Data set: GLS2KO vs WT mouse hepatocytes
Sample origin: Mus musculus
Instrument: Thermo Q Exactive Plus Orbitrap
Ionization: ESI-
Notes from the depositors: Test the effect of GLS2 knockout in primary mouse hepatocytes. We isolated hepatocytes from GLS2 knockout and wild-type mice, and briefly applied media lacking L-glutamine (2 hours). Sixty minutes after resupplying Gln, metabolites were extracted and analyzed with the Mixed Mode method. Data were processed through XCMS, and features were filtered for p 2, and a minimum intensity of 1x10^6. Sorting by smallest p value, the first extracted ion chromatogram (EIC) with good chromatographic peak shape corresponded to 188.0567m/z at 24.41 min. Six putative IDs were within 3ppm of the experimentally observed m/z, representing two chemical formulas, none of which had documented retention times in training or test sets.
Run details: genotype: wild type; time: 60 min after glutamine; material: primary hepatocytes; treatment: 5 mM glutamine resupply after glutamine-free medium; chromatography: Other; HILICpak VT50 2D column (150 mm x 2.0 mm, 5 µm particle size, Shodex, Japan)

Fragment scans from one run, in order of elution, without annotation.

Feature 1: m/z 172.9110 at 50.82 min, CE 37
50.8034	18
71.1348	100
73.5925	14
146.9996	14

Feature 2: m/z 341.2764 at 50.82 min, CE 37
57.7368	5
64.5686	6
101.4440	6
126.9054	100
141.8220	5
147.3578	6
168.1594	6

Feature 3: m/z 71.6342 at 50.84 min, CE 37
63.5350	100

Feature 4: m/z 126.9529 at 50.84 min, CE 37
126.9052	100
127.0499	1

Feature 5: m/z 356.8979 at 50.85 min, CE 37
126.9054	100

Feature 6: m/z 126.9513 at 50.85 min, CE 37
126.9054	100

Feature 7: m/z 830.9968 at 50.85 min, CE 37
60.8714	70
76.4100	76
76.5423	95
83.0393	82
85.8204	74
124.2512	88
552.6853	100

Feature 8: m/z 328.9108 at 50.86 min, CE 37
126.9054	100

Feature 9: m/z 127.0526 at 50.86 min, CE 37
126.9055	100

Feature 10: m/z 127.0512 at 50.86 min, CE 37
126.9054	100
127.0499	1

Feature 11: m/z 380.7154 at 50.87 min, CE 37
126.9054	100
380.7158	12

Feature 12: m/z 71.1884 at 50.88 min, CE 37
52.9380	79
60.6098	100
61.6972	87

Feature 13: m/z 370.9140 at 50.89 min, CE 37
126.9053	100

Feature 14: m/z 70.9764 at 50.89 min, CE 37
52.7601	77
62.0561	80
66.1440	100

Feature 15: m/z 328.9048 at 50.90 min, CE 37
126.9054	100

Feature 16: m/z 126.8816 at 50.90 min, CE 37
126.9053	100

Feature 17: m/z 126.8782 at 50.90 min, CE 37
126.9054	100
127.0493	1

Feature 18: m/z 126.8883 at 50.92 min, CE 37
126.9054	100
127.0517	1

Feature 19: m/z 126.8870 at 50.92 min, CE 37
126.9054	100
127.0516	1

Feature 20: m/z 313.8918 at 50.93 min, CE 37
98.9495	3
126.9054	100

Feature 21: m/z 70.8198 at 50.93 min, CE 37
59.9834	86
65.4960	100

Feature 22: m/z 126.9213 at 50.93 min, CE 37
126.9054	100
127.0491	1

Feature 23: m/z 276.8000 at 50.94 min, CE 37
126.9054	100
276.8002	91

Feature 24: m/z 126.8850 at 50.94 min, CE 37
126.9054	100

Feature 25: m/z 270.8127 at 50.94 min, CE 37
126.9054	100
270.8160	2

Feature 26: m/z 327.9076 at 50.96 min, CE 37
126.9054	100

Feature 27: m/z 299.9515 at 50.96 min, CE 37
98.9493	5
126.9054	100
254.8182	6

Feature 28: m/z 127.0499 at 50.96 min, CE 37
126.9054	100
127.0489	1

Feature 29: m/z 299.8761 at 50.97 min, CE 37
98.9494	6
126.9054	100
254.8182	6

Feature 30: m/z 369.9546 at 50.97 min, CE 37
126.9055	100

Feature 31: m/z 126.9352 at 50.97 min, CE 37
126.9053	100
127.0517	1

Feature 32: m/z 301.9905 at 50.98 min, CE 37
100.9464	6
102.0565	3
126.9055	100

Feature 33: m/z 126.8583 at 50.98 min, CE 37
126.9055	100

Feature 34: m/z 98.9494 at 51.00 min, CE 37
82.9544	4
98.9493	100

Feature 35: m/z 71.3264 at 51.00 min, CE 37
52.2636	79
52.6837	100
65.1484	93
67.6264	92
67.6307	88

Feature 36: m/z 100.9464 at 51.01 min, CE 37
84.9515	4
100.9464	100

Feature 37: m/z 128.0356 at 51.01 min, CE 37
55.1810	7
61.2703	7
70.5263	8
71.2781	23
77.8374	8
83.2726	7
83.8138	8
96.4454	8
102.7766	9
128.0359	100

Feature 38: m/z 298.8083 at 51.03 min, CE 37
51.9293	12
100.0618	13
126.9056	100
140.1123	12
199.0878	14
213.1953	12
227.9662	12

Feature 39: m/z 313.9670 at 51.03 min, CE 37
98.9494	13
126.9055	100
254.8194	2

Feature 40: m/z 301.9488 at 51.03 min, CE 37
100.9462	10
102.0562	4
126.9053	100
